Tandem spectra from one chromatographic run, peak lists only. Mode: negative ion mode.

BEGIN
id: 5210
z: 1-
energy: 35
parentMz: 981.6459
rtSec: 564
# Ion m/z	Relative intensity
104.886	0.15
112.985	1.00
128.999	0.14
133.868	0.16
150.184	0.18
168.042	0.23
180.972	0.34
228.913	0.23
305.299	0.20
307.979	0.21
318.750	0.23
444.986	0.24
525.308	0.23
702.420	0.24
773.514	0.27
785.650	0.75
943.945	0.27
END

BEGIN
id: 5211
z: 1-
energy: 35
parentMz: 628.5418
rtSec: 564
# Ion m/z	Relative intensity
198.074	0.77
319.738	0.69
416.144	0.68
491.197	0.84
572.987	0.76
628.545	1.00
END

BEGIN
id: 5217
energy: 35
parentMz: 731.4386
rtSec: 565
# Ion m/z	Relative intensity
95.010	0.09
110.976	0.11
123.118	0.08
143.929	0.08
174.955	0.08
252.094	0.10
462.287	0.23
463.290	0.59
552.336	0.19
553.342	0.78
595.388	0.63
649.776	0.10
685.438	1.00
END

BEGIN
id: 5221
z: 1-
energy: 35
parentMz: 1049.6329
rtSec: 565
# Ion m/z	Relative intensity
103.966	0.31
104.893	0.46
112.985	1.00
119.979	0.46
127.998	0.43
220.943	0.58
308.771	0.64
323.791	0.63
430.090	0.60
500.519	0.58
589.445	0.60
648.927	0.68
938.380	0.72
944.035	0.75
END

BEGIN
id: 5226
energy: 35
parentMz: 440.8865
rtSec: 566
# Ion m/z	Relative intensity
124.902	0.06
146.960	0.34
172.117	0.06
174.955	1.00
233.973	0.06
304.912	0.88
END

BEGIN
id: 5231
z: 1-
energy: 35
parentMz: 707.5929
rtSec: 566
# Ion m/z	Relative intensity
104.968	0.81
172.835	0.77
224.255	0.89
322.178	0.84
688.534	1.00
END

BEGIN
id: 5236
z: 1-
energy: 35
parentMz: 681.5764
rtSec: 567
# Ion m/z	Relative intensity
505.318	1.00
505.361	0.04
637.415	0.47
END

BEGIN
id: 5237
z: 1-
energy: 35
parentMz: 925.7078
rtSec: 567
# Ion m/z	Relative intensity
122.929	0.06
143.851	0.07
188.983	0.08
281.247	1.00
293.210	0.13
310.991	0.08
311.220	0.24
364.353	0.08
367.362	0.08
373.910	0.08
387.822	0.11
466.830	0.08
575.465	0.15
607.551	0.10
683.529	0.08
857.720	0.56
879.702	0.58
925.707	0.66
END

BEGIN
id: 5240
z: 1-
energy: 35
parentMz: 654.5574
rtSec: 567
# Ion m/z	Relative intensity
83.960	0.36
165.128	0.33
228.176	0.34
244.877	0.36
460.326	0.34
610.794	0.35
654.560	1.00
END

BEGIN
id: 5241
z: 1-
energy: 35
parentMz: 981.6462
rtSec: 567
# Ion m/z	Relative intensity
111.046	0.54
112.985	0.94
124.061	0.60
131.153	0.70
131.844	0.72
144.823	0.73
154.849	0.71
195.152	0.74
287.045	0.83
293.005	1.00
625.252	0.95
631.614	0.97
695.563	0.93
935.669	0.98
END

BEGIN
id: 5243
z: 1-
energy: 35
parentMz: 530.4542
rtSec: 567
# Ion m/z	Relative intensity
84.008	0.02
90.919	0.01
94.937	0.01
107.845	0.01
147.195	0.01
148.051	0.01
168.090	0.01
254.098	0.01
259.160	0.02
276.701	0.01
290.921	0.01
348.833	0.01
373.157	0.01
421.874	0.01
530.454	1.00
END

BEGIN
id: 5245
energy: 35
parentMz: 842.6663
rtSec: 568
# Ion m/z	Relative intensity
98.967	0.10
112.985	0.14
126.032	0.14
135.102	0.13
150.865	0.14
155.047	0.15
161.201	0.15
214.083	0.17
319.133	0.21
657.267	0.21
658.142	0.16
671.224	0.18
705.408	0.17
706.499	0.28
778.544	0.49
796.559	1.00
END

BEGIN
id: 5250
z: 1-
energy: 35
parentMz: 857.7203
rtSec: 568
# Ion m/z	Relative intensity
171.101	0.04
275.200	0.03
281.247	1.00
293.210	0.17
311.221	0.22
575.465	0.47
593.475	0.07
797.650	0.04
857.719	0.67
END

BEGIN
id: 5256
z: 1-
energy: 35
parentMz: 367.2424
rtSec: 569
# Ion m/z	Relative intensity
85.956	0.29
104.937	0.29
199.044	0.42
224.076	0.87
296.097	0.72
324.091	1.00
END

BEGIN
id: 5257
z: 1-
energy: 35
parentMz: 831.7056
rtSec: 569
# Ion m/z	Relative intensity
103.867	0.06
104.944	0.07
105.942	0.06
112.985	0.63
135.819	0.10
168.041	0.11
255.231	0.66
274.974	0.09
281.247	0.93
293.211	0.32
311.221	0.34
505.606	0.12
549.451	0.41
575.466	0.31
698.536	0.11
771.636	0.48
785.665	0.25
831.706	1.00
END

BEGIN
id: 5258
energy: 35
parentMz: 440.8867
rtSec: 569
# Ion m/z	Relative intensity
70.974	0.06
71.000	0.06
81.914	0.06
88.075	0.06
104.942	0.06
107.026	0.06
146.960	0.35
174.955	1.00
239.953	0.06
304.913	0.88
329.792	0.07
399.907	0.06
END

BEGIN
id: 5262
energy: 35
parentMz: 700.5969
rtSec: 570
# Ion m/z	Relative intensity
349.183	0.72
522.344	0.99
545.560	0.61
700.603	1.00
END

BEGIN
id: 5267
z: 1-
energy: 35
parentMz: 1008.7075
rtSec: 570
# Ion m/z	Relative intensity
186.145	0.13
265.965	0.14
643.961	0.14
944.196	0.18
972.732	0.95
1008.708	1.00
END

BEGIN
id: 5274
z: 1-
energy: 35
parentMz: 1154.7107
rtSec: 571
# Ion m/z	Relative intensity
109.901	0.12
112.985	0.56
115.085	0.10
140.932	0.15
300.244	0.18
329.010	0.21
399.077	0.21
972.731	1.00
1062.140	0.20
END

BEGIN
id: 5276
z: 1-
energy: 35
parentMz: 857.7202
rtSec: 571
# Ion m/z	Relative intensity
171.102	0.06
281.247	1.00
293.211	0.15
311.221	0.19
575.465	0.35
593.475	0.04
857.719	0.52
END

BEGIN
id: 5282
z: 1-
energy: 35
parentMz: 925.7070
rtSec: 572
# Ion m/z	Relative intensity
171.102	0.14
184.153	0.13
206.034	0.11
259.981	0.12
269.126	0.11
281.247	1.00
282.250	0.58
283.154	0.12
291.045	0.12
293.209	0.15
296.685	0.14
311.222	0.23
497.057	0.14
550.913	0.13
606.991	0.14
858.724	0.51
880.617	0.16
880.706	0.65
END

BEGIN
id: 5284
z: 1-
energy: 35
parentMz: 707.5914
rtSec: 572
# Ion m/z	Relative intensity
97.904	0.82
194.944	1.00
236.165	0.91
466.452	0.95
470.449	1.00
640.081	0.98
END

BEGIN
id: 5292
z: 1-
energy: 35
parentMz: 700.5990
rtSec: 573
# Ion m/z	Relative intensity
124.855	0.14
204.984	0.19
289.719	0.16
369.800	0.15
385.435	0.15
512.084	0.16
522.342	0.28
634.863	0.15
700.602	1.00
END

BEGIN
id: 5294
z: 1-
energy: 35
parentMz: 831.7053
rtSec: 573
# Ion m/z	Relative intensity
95.106	0.04
112.985	1.00
130.145	0.07
193.958	0.08
255.231	0.47
281.247	0.43
293.210	0.23
311.221	0.15
357.420	0.10
549.448	0.15
575.464	0.14
771.634	0.34
785.664	0.16
795.557	0.12
831.705	0.55
END

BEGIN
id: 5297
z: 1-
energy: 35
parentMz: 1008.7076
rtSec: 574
# Ion m/z	Relative intensity
100.952	0.05
101.024	0.04
110.113	0.04
112.083	0.04
112.871	0.04
136.927	0.05
151.178	0.05
171.042	0.06
203.847	0.06
258.323	0.06
384.190	0.07
450.700	0.08
801.965	0.07
831.422	0.07
940.712	0.08
972.731	0.77
1008.708	1.00
END

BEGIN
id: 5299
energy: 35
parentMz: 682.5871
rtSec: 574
# Ion m/z	Relative intensity
88.945	0.44
328.220	0.44
377.204	0.45
411.828	0.45
609.254	0.50
636.591	0.91
682.583	1.00
END

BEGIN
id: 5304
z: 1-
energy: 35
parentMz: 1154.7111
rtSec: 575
# Ion m/z	Relative intensity
109.107	0.17
112.985	0.63
128.148	0.24
229.890	0.33
275.039	0.38
298.852	0.31
320.262	0.33
408.437	0.35
437.361	0.39
498.294	0.33
512.680	0.33
619.485	0.31
664.057	0.36
972.732	1.00
994.711	0.51
1140.843	0.36
END

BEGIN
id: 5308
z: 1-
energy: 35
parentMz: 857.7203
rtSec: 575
# Ion m/z	Relative intensity
171.101	0.10
275.200	0.03
281.247	1.00
282.250	0.42
293.211	0.13
294.214	0.11
311.221	0.22
312.224	0.12
575.465	0.20
576.469	0.45
594.480	0.06
776.547	0.07
794.559	0.17
798.658	0.05
812.679	0.05
END

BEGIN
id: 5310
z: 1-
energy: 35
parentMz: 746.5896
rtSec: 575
# Ion m/z	Relative intensity
84.873	0.06
91.126	0.07
92.971	0.09
96.123	0.08
110.028	0.09
112.985	1.00
201.036	0.12
237.001	0.15
243.859	0.18
270.306	0.14
281.248	0.19
416.394	0.16
452.479	0.15
744.788	0.16
END

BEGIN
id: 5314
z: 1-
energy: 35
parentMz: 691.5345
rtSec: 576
# Ion m/z	Relative intensity
628.521	0.85
646.531	1.00
646.609	0.15
END

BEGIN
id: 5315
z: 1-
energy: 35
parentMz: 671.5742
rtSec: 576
# Ion m/z	Relative intensity
109.054	0.89
167.814	0.87
258.754	0.83
288.793	1.00
342.250	0.90
430.655	0.85
484.329	0.89
561.625	0.91
612.143	0.82
END

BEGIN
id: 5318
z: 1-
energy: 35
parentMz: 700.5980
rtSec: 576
# Ion m/z	Relative intensity
81.021	0.49
83.032	0.62
97.856	0.46
120.160	0.55
140.909	0.48
654.446	0.73
700.599	1.00
END

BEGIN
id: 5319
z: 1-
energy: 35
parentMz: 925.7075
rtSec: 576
# Ion m/z	Relative intensity
99.854	0.32
112.985	0.82
122.096	0.43
134.849	0.48
351.722	0.58
398.937	0.63
777.548	0.76
881.711	1.00
END

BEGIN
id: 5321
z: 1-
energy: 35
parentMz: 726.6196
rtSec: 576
# Ion m/z	Relative intensity
112.986	0.75
161.109	0.21
205.004	0.19
221.223	0.20
261.059	0.19
265.746	0.20
312.952	0.25
422.281	0.22
424.805	0.19
464.203	0.22
575.766	0.22
594.383	0.31
608.949	0.19
661.274	0.20
680.623	1.00
END

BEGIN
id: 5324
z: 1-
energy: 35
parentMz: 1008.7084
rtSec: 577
# Ion m/z	Relative intensity
117.878	0.26
141.925	0.29
177.107	0.33
221.013	0.34
240.838	0.36
309.279	0.42
516.277	0.38
520.430	0.39
916.288	0.37
972.728	0.67
1008.707	1.00
END

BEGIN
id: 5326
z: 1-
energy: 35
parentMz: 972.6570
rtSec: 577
# Ion m/z	Relative intensity
114.950	0.07
135.123	0.10
157.924	0.10
159.850	0.11
217.917	0.10
245.307	0.11
376.981	0.13
453.369	0.13
531.567	0.11
556.686	0.11
594.052	0.12
604.856	0.12
619.614	0.13
621.026	0.12
777.550	0.40
795.561	1.00
836.059	0.13
909.648	0.25
END

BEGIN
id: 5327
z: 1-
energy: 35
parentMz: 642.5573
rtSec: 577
# Ion m/z	Relative intensity
104.944	0.30
115.890	0.29
136.955	0.27
166.970	0.27
336.389	0.38
348.092	0.33
395.704	0.34
408.363	0.33
465.270	0.47
497.662	0.34
597.368	1.00
639.150	0.34
END

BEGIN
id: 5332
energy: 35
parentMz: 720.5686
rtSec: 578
# Ion m/z	Relative intensity
112.986	0.49
121.150	0.06
161.940	0.06
186.012	0.06
288.197	0.49
292.112	0.06
306.208	0.48
336.193	0.06
628.526	0.14
674.556	1.00
END

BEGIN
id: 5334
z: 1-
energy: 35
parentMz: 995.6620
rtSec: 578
# Ion m/z	Relative intensity
112.985	1.00
113.931	0.16
114.154	0.17
119.951	0.16
163.814	0.22
553.781	0.29
799.666	0.87
836.841	0.25
888.709	0.25
END

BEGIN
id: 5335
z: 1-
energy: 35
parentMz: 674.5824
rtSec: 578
# Ion m/z	Relative intensity
88.051	0.73
94.113	0.69
97.906	0.78
152.842	0.78
165.849	0.83
239.236	0.64
282.724	0.73
306.207	1.00
END

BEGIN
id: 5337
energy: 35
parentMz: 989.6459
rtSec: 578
# Ion m/z	Relative intensity
119.915	0.14
146.960	0.46
174.955	1.00
916.061	0.19
943.776	0.38
END

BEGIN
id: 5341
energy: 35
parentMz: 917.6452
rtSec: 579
# Ion m/z	Relative intensity
99.121	0.22
102.956	0.88
117.921	0.26
120.904	0.27
123.900	0.24
127.075	0.23
154.127	0.33
182.864	0.27
182.937	0.34
379.876	0.38
380.712	0.39
435.912	0.42
767.974	0.44
799.665	1.00
END

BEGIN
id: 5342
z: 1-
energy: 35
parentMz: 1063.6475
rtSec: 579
# Ion m/z	Relative intensity
109.844	0.12
112.985	1.00
159.051	0.14
186.117	0.15
248.959	0.21
251.807	0.19
1020.172	0.23
END

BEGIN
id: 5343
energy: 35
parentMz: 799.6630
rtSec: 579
# Ion m/z	Relative intensity
92.991	0.36
117.877	0.41
139.151	0.42
144.848	0.53
159.805	0.51
165.974	0.57
174.212	0.48
210.775	0.52
240.236	0.59
299.822	0.64
355.150	0.60
367.287	0.61
504.159	0.64
621.405	1.00
628.135	0.67
678.563	0.77
END

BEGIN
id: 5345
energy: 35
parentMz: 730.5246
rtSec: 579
# Ion m/z	Relative intensity
257.155	0.05
261.132	0.12
375.237	0.08
447.279	0.10
462.288	0.65
477.754	0.04
480.298	0.06
481.442	0.05
489.328	0.04
543.387	0.04
552.339	0.78
554.318	0.07
558.413	1.00
594.385	0.51
684.436	0.83
730.531	0.40
END

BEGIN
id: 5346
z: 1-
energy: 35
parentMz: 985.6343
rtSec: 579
# Ion m/z	Relative intensity
102.956	0.70
111.881	0.55
113.143	0.46
193.857	0.58
226.164	0.57
272.739	0.68
440.369	0.76
539.909	0.70
543.675	0.64
575.056	0.77
606.018	0.87
678.414	0.76
731.235	0.67
739.649	0.69
743.806	0.70
745.235	0.76
800.673	1.00
833.604	0.95
END

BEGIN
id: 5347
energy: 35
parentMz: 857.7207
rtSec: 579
# Ion m/z	Relative intensity
139.006	0.04
171.102	0.08
275.201	0.04
281.247	1.00
293.211	0.13
311.221	0.30
386.755	0.03
575.465	0.37
593.474	0.06
797.652	0.09
811.676	0.04
826.841	0.03
857.721	0.50
END

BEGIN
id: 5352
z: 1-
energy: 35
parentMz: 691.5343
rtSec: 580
# Ion m/z	Relative intensity
610.506	0.04
628.521	0.73
646.531	1.00
646.610	0.16
669.917	0.03
END

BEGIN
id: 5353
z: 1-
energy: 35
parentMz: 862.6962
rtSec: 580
# Ion m/z	Relative intensity
168.042	0.11
169.046	0.03
800.670	0.08
801.673	0.10
802.676	1.00
END

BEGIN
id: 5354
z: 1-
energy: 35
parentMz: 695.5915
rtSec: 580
# Ion m/z	Relative intensity
81.048	0.74
104.904	0.72
233.804	0.73
341.246	0.63
430.950	0.79
456.004	1.00
487.990	0.71
507.449	0.69
547.984	0.78
599.010	0.76
END

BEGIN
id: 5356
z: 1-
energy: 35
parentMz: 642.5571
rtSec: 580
# Ion m/z	Relative intensity
203.954	0.13
258.877	0.13
266.941	0.15
297.882	0.13
352.220	0.17
383.450	0.17
463.271	0.44
464.274	0.91
506.321	0.89
565.735	0.15
596.371	1.00
642.556	0.21
END

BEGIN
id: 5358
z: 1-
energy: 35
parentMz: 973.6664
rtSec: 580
# Ion m/z	Relative intensity
130.983	0.39
158.978	0.49
164.946	0.13
282.703	0.14
285.810	0.13
341.722	0.13
541.375	0.13
688.975	0.14
690.503	0.16
748.875	0.13
777.550	0.52
787.043	0.13
794.549	0.19
795.559	1.00
837.608	0.13
909.647	0.20
913.891	0.14
944.858	0.13
END

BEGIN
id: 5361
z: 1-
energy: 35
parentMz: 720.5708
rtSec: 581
# Ion m/z	Relative intensity
94.008	0.14
112.986	0.52
213.885	0.16
288.196	0.23
306.208	0.27
341.378	0.14
437.423	0.17
457.953	0.13
508.029	0.14
608.443	0.14
628.522	0.13
674.560	1.00
END

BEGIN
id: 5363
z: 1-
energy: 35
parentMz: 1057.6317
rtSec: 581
# Ion m/z	Relative intensity
109.897	0.04
145.031	0.04
146.896	0.04
146.960	0.30
161.968	0.05
174.955	1.00
190.929	0.05
227.120	0.06
242.942	0.19
316.884	0.07
376.727	0.06
531.365	0.06
571.428	0.07
734.632	0.06
784.467	0.07
794.357	0.07
810.920	0.06
868.105	0.06
END

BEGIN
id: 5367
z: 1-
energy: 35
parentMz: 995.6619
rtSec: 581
# Ion m/z	Relative intensity
112.985	1.00
119.869	0.04
122.996	0.04
168.042	0.11
176.817	0.05
178.812	0.06
180.972	0.18
181.071	0.05
199.770	0.05
381.863	0.06
385.238	0.07
718.059	0.07
799.667	0.91
859.689	0.09
END

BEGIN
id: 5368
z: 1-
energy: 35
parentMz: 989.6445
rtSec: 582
# Ion m/z	Relative intensity
101.131	0.04
117.029	0.03
118.966	0.04
137.009	0.04
146.896	0.05
146.960	0.47
174.955	1.00
183.981	0.05
208.242	0.05
226.001	0.06
456.044	0.05
461.317	0.05
524.912	0.06
791.309	0.06
798.426	0.06
943.784	0.17
987.652	0.06
END

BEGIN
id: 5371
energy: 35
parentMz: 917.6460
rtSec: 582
# Ion m/z	Relative intensity
102.956	0.60
123.885	0.09
142.830	0.12
142.847	0.11
168.042	0.15
409.723	0.14
472.245	0.15
517.915	0.17
605.206	0.14
799.667	1.00
END

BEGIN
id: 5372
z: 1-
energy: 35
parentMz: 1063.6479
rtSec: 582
# Ion m/z	Relative intensity
112.985	1.00
149.075	0.11
198.171	0.14
248.959	0.33
316.055	0.14
529.501	0.17
818.976	0.14
829.943	0.14
918.541	0.16
END

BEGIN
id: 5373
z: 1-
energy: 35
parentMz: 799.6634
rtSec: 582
# Ion m/z	Relative intensity
104.876	0.23
106.124	0.24
108.947	0.29
112.985	0.41
250.276	0.42
351.320	0.48
415.150	0.50
452.267	0.40
468.499	0.48
569.930	0.41
621.407	1.00
753.502	0.55
END

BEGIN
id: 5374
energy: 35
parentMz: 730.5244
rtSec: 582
# Ion m/z	Relative intensity
146.103	0.04
161.896	0.03
261.133	0.13
375.240	0.12
447.280	0.07
462.288	0.77
462.818	0.04
480.298	0.07
552.339	0.79
558.361	0.04
558.413	1.00
594.386	0.56
684.436	1.00
END

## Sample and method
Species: Homo sapiens
Instrument: Obitrap ID-X Tribrid
Sample: clinical group: deceased body donor; decomposition stage: Skeletonised; time: 872 days post-mortem; material: tibial bone; method: HILIC, negative ESI, metabolomics
Data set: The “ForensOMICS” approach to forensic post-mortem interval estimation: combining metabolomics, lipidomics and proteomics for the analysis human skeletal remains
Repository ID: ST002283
